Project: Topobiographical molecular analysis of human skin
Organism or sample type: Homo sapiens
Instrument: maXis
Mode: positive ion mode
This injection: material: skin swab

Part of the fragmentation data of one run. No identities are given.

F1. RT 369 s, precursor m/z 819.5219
strong (>30%): 421.233
medium (5-30%): 422.235 365.135 221.055 321.144 423.239 146.984 538.939 815.526
weak (<5%): 400.259

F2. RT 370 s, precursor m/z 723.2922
strong (>30%): 381.109
medium (5-30%): 382.111 366.137 177.108 383.115 133.087 365.134 283.189 146.093 265.164

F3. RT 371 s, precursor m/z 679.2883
strong (>30%): 365.134 337.104
medium (5-30%): 366.138 338.106 319.199 178.073 321.038 473.819 291.164 543.694

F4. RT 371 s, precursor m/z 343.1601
strong (>30%): 163.075 105.033
medium (5-30%): 164.078 106.039

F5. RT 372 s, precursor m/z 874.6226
strong (>30%): 227.199
medium (5-30%): 228.206 330.237 347.199 372.244 151.075 205.127 266.188 133.089 187.028

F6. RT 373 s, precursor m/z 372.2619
strong (>30%): 275.258 107.070 187.027
medium (5-30%): 276.265 189.026 355.215 347.184 92.059 304.114 95.086

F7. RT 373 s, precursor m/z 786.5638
strong (>30%): 227.198
medium (5-30%): 228.207 769.496 771.498 551.309 244.821 770.534 773.449 473.258 783.511

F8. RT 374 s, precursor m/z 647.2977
strong (>30%): 335.126
medium (5-30%): 336.127 337.104

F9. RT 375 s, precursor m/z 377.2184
strong (>30%): 297.239
medium (5-30%): 335.124 195.123 298.239 105.071 149.058 105.030 191.137 305.235 353.173

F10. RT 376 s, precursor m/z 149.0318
strong (>30%): 121.032 105.034 146.971 122.036 115.053

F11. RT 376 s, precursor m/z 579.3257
strong (>30%): 301.141
medium (5-30%): 302.149 577.353 225.156 309.212 335.762 490.235 504.146 109.099 356.210

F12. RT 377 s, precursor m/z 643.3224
strong (>30%): 365.137
medium (5-30%): 255.231 133.085 367.145 641.390 124.082 221.134 158.127 210.879 628.480

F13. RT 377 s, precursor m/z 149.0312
strong (>30%): 121.028 122.030
medium (5-30%): 122.995 134.110 105.035 130.009 139.987 99.033 138.160 114.969

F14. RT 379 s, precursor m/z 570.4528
strong (>30%): 227.200
medium (5-30%): 553.397 228.201 301.139 279.159 149.021 554.394 177.113 292.842 205.083

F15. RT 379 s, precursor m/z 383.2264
strong (>30%): 324.328 327.139 133.104 189.152 339.147 364.247 214.157 279.055 366.318 268.122

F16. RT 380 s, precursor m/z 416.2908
strong (>30%): 319.284
medium (5-30%): 151.096 320.287 133.086
weak (<5%): 321.290

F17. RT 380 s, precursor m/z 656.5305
strong (>30%): 157.121 227.200 654.411 273.206
medium (5-30%): 639.459 175.133 215.164 637.908 133.090 255.229

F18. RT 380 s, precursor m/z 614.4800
strong (>30%): 227.201
medium (5-30%): 319.287 337.109 201.109 256.240 255.237 598.424 585.990 228.200 239.183

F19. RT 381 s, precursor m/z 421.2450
strong (>30%): 341.266
medium (5-30%): 227.199 407.338 342.270 228.202
weak (<5%): 343.277 419.276

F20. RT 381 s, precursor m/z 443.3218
strong (>30%): 363.311 195.121
medium (5-30%): 257.245 133.086 177.112 435.280 149.044 365.319 424.795 143.085

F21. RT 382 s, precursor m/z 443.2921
strong (>30%): 363.309 195.123 364.314
medium (5-30%): 133.085 177.111 441.265 257.249 365.315 441.301
weak (<5%): 127.146

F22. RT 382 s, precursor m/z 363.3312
strong (>30%): 195.122 111.117 133.086 229.159
medium (5-30%): 107.083 105.033 233.194 151.105 135.100 277.175

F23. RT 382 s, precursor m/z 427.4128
strong (>30%): 324.326
medium (5-30%): 325.329 408.343 121.060 209.965 251.240 326.331 95.082 240.153 327.259

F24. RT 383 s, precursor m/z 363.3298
strong (>30%): 133.085 163.076 164.078 267.225 177.115 139.076 169.190 106.034 195.125 335.088

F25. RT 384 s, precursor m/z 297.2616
strong (>30%): 183.137 251.237
medium (5-30%): 169.158 252.241 279.233 141.127 184.142 170.160 257.248 261.215

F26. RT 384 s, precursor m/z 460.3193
strong (>30%): 363.310
medium (5-30%): 364.313 195.122 441.320 315.181 257.248 151.094
weak (<5%): 133.084 241.189 316.176

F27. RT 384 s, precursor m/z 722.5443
strong (>30%): 705.477 365.139 379.144 283.259
medium (5-30%): 291.226 113.961 219.122 393.202 155.097 119.050

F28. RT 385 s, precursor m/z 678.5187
strong (>30%): 337.100 661.459 365.133 319.220 380.162 369.159 190.129 366.135 379.154 133.086

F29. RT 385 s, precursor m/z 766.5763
strong (>30%): 749.503 750.513 121.063 147.078 247.201 386.295 281.245 441.678 763.473 385.293

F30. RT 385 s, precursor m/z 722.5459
strong (>30%): 705.479 353.225 366.137 379.154 621.376 121.062 287.144 284.267 706.485 133.086

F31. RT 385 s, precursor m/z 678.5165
strong (>30%): 661.449 365.134 379.158
medium (5-30%): 258.828 322.204 369.165 339.224 183.103 265.174 670.946

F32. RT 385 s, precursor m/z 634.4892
strong (>30%): 617.425 177.113 337.103 319.223 618.432 291.231
medium (5-30%): 149.092 619.431 157.084 281.248

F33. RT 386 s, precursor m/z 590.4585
strong (>30%): 573.398 574.403
medium (5-30%): 342.859 219.125 245.138 297.226 447.262 111.043 220.098 291.241

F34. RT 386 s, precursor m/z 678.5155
strong (>30%): 661.453 365.135 662.446 337.104 291.228 177.112 135.081 366.141
medium (5-30%): 265.169 663.454

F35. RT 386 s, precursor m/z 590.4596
strong (>30%): 573.400 574.406 177.113 133.085
medium (5-30%): 291.237 336.260 247.202 335.260 447.262 293.239

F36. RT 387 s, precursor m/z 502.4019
strong (>30%): 485.348 359.207 486.352
medium (5-30%): 360.211 335.256 291.230 407.340 132.090 133.088 487.352

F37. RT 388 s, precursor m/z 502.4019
strong (>30%): 485.348 359.207 407.337
medium (5-30%): 486.350 424.362 133.086 408.340 291.230 487.353 177.111

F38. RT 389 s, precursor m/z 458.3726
strong (>30%): 315.181 441.321
medium (5-30%): 442.323 316.184 133.086 369.162 210.115 121.065 443.338 333.148

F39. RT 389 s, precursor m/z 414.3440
strong (>30%): 271.154
medium (5-30%): 272.158 397.292 165.090 133.086 121.062 369.155 398.297 271.212 209.120

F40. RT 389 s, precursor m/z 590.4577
strong (>30%): 573.402 177.110 133.086
medium (5-30%): 91.049 294.208 316.223 556.836 221.137 295.215 568.328

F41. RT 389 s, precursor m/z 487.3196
strong (>30%): 407.336 239.148
medium (5-30%): 177.112 257.246 133.087 359.203 291.229 408.340 409.340 301.278

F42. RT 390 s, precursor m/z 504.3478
strong (>30%): 407.336 424.363
medium (5-30%): 485.349 408.339 359.208 425.368 502.376 239.150 177.110 133.084

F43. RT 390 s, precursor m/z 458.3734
strong (>30%): 441.322 315.182 209.113 291.231
medium (5-30%): 442.327 133.084 121.064 165.090 443.327 247.204

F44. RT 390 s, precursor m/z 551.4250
strong (>30%): 542.885 133.085 549.887 543.383 429.318
medium (5-30%): 177.109 534.371 545.364 545.861 117.091

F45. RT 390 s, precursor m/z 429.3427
strong (>30%): 311.294 199.129 245.058 289.152 329.193 133.083 177.117 294.181 313.298 328.198

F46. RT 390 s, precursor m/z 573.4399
strong (>30%): 570.460 571.457 564.896 565.395
medium (5-30%): 571.352 541.517 151.146 269.148 553.446 571.020

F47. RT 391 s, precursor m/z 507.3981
strong (>30%): 429.319 498.855 430.320
medium (5-30%): 499.356 424.362 501.332 407.338 501.837 425.368 502.342

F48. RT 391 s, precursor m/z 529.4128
strong (>30%): 521.371 520.868 526.427 523.345 133.084
medium (5-30%): 521.872 177.112 527.433 527.324 124.082

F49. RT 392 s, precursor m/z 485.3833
strong (>30%): 476.841 477.343 479.322 479.821
medium (5-30%): 477.847 384.233 392.746 177.111 407.336 482.403

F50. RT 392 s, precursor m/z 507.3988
strong (>30%): 498.854 429.318 499.359
medium (5-30%): 424.359 501.336 501.835 430.322 407.339 499.859 505.866

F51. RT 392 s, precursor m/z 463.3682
strong (>30%): 454.830 455.329 457.308
medium (5-30%): 457.810 455.832 133.086 362.221 370.732 362.721 446.314

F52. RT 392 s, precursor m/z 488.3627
strong (>30%): 476.841 485.858 477.342 479.318 485.355 479.821 477.850 407.333 133.086
medium (5-30%): 486.353

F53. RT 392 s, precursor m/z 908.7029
strong (>30%): 133.086 177.112 891.626 221.141 397.277 181.959 283.264 342.005 371.242 489.399

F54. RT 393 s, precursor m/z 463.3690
strong (>30%): 454.831 455.332 457.308
medium (5-30%): 457.809 370.740 133.085 455.829 362.221 373.212 177.111

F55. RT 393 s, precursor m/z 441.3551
strong (>30%): 432.817 435.293 433.316
medium (5-30%): 435.794 348.723 340.210 433.818 133.085 351.198 349.223

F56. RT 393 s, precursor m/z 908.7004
strong (>30%): 891.621 177.110 569.267 362.228 892.616 175.098 254.141 371.232 575.288 615.297

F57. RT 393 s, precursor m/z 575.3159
strong (>30%): 455.329 239.087 149.096 149.059 133.084 471.327 495.329 142.938 573.400 237.071

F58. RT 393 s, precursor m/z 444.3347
strong (>30%): 435.294 435.797 433.317 351.201
medium (5-30%): 432.817 433.819 436.297 441.830 133.085 254.142

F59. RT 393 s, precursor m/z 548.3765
strong (>30%): 468.390 451.363 452.368
medium (5-30%): 469.391 221.137 177.110 199.124 545.397 283.174 257.251

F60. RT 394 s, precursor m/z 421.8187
strong (>30%): 413.280 413.781
medium (5-30%): 329.185 410.804 411.304 411.805 318.195 414.283 340.208 133.085

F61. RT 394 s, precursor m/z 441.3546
strong (>30%): 432.817 435.295 433.319
medium (5-30%): 435.799 422.349 351.198 351.706 433.823 348.716 340.707

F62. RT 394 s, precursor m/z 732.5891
strong (>30%): 715.521 716.525 133.084
medium (5-30%): 177.112 257.243 283.262 715.596 301.274 717.529 547.331

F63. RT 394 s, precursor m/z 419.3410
strong (>30%): 413.282 410.803 411.302 413.783 329.190
medium (5-30%): 411.801 133.086 318.197 402.291 412.304

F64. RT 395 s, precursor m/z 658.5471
strong (>30%): 641.485
medium (5-30%): 459.277 133.086 553.426 217.024 217.126 159.099 656.492 155.114 199.143

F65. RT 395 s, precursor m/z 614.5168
strong (>30%): 597.456 598.460
medium (5-30%): 133.088 265.164 177.109 113.134 415.252 315.285 208.154 134.096

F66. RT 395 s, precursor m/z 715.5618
strong (>30%): 133.086 177.112 257.248 301.272 157.122 265.164
medium (5-30%): 221.138 169.195 117.091 309.189

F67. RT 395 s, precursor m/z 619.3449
strong (>30%): 499.358 133.085 616.488 283.112 243.119 239.083 500.362 237.074
medium (5-30%): 111.117 195.056

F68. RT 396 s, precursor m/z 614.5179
strong (>30%): 597.454 173.155 533.352 598.461 415.250 133.084 189.046
medium (5-30%): 231.196 233.066 499.362

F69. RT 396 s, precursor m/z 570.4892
strong (>30%): 553.432 371.227 554.434
medium (5-30%): 177.110 133.085 221.137 315.289 271.265 309.184 495.384

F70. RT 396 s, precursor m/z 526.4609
strong (>30%): 509.405 133.087 510.405
medium (5-30%): 327.199 221.135 177.110 243.151 315.289 511.402 524.406

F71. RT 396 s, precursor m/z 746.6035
strong (>30%): 729.536 738.980 133.086 283.257 177.113
medium (5-30%): 730.543 663.333 352.225 731.300 744.538

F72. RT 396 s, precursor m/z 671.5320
strong (>30%): 133.085 177.111 257.247 301.275 221.137 309.190
medium (5-30%): 265.162 503.308 117.092 283.262

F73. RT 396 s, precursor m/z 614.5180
strong (>30%): 597.458 173.154 598.459 231.196
medium (5-30%): 133.086 233.073 289.234 115.112 251.076 117.091

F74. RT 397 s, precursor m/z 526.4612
strong (>30%): 509.407
medium (5-30%): 327.200 510.410 133.086 177.112 315.289 428.257 221.140 111.115 199.125

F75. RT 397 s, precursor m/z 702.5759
strong (>30%): 685.510 686.512 315.295
medium (5-30%): 657.353 620.317 131.075 367.373 146.095 605.440 665.426

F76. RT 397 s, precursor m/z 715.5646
strong (>30%): 157.122 177.112 697.508 215.162 133.085 158.125 221.141 677.447 309.193 265.162

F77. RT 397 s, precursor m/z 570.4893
strong (>30%): 553.431 554.432 177.112 371.231
medium (5-30%): 221.137 315.290 555.429 133.086 266.172 309.197

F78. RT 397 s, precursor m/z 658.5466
strong (>30%): 561.398 641.483 562.401
medium (5-30%): 177.113 642.484 543.384 133.086 283.262 233.071 563.405

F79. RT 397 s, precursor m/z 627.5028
strong (>30%): 133.086 177.112 257.249 459.282 301.275
medium (5-30%): 221.138 213.222 583.438 169.196 134.088

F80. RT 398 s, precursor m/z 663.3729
strong (>30%): 543.385 283.262 239.086 544.396
medium (5-30%): 660.514 133.086 583.432 562.401 559.387 265.163

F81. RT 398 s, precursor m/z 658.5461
strong (>30%): 561.396 641.484
medium (5-30%): 562.399 642.485 283.261 365.138 133.087 284.264 239.086 543.388

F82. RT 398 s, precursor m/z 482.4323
strong (>30%): 465.379 283.177 466.384
medium (5-30%): 133.086 467.380 177.111 221.143 178.116 284.177 393.246

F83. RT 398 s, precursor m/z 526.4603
strong (>30%): 509.403 510.403
medium (5-30%): 133.085 327.200 511.411 316.287 271.262 283.173 328.199 221.139

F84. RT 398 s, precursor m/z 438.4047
strong (>30%): 421.354 239.149 133.086 422.355
medium (5-30%): 177.111 406.252 131.075 271.264 205.155 185.137

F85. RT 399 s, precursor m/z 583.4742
strong (>30%): 133.086 177.113 257.247 213.223 415.254 265.166
medium (5-30%): 221.138 117.092 539.417 581.231

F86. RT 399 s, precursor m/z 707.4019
strong (>30%): 587.413 588.415
medium (5-30%): 606.430 704.552 607.425 283.259 703.544 142.940 265.103 605.428

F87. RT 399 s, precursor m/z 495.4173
strong (>30%): 133.085 327.202 486.326 301.272 484.350 257.250 221.138 492.362 177.113 406.248

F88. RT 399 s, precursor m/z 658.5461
strong (>30%): 641.485 561.396 583.444 562.401
medium (5-30%): 459.278 642.488 155.097 221.139 283.264 271.260

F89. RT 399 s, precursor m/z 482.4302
strong (>30%): 465.380 283.175
medium (5-30%): 466.380 133.085 177.111 183.208 175.130 467.384 271.260 221.130

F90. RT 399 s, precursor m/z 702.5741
strong (>30%): 605.424
medium (5-30%): 606.426 685.509 607.433 587.412 686.514 233.070 277.100
weak (<5%): 177.113 251.080

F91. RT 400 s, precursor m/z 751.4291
strong (>30%): 631.439 632.443
medium (5-30%): 650.452 747.566 671.491 651.451 748.564 283.258 133.082 375.203

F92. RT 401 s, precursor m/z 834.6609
strong (>30%): 737.501 738.500
medium (5-30%): 817.583 133.086 740.496 733.540 818.592 739.509 734.554 395.010

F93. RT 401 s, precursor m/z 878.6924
strong (>30%): 782.534 781.531 283.266 861.608 133.085 777.575
medium (5-30%): 862.637 871.072 331.173 601.004

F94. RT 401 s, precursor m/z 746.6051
strong (>30%): 649.452 729.536
medium (5-30%): 730.537 650.454 651.462 221.135 327.202 671.499 547.338 631.428

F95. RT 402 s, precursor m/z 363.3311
strong (>30%): 195.123 133.087
medium (5-30%): 177.111 107.070 151.095 257.249 196.130 169.195 213.217 163.077

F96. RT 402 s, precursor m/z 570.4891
strong (>30%): 553.429 371.228
medium (5-30%): 177.112 554.434 297.241 133.084 315.288 283.259 221.138 509.397

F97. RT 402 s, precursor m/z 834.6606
strong (>30%): 737.504 738.502
medium (5-30%): 817.585 283.264 309.189 827.544 739.501 133.087 818.592 189.040

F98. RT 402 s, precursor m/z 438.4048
strong (>30%): 421.353 239.149 422.354
medium (5-30%): 133.084 177.110 315.289 134.087 272.269 183.220 195.123

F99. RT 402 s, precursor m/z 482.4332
strong (>30%): 465.379 283.175 466.381
medium (5-30%): 133.087 284.173 177.111 271.265 221.138 183.211 315.296

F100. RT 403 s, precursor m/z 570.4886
strong (>30%): 553.429
medium (5-30%): 371.227 554.438 133.086 372.231 297.237 177.113 283.178 221.133 265.166
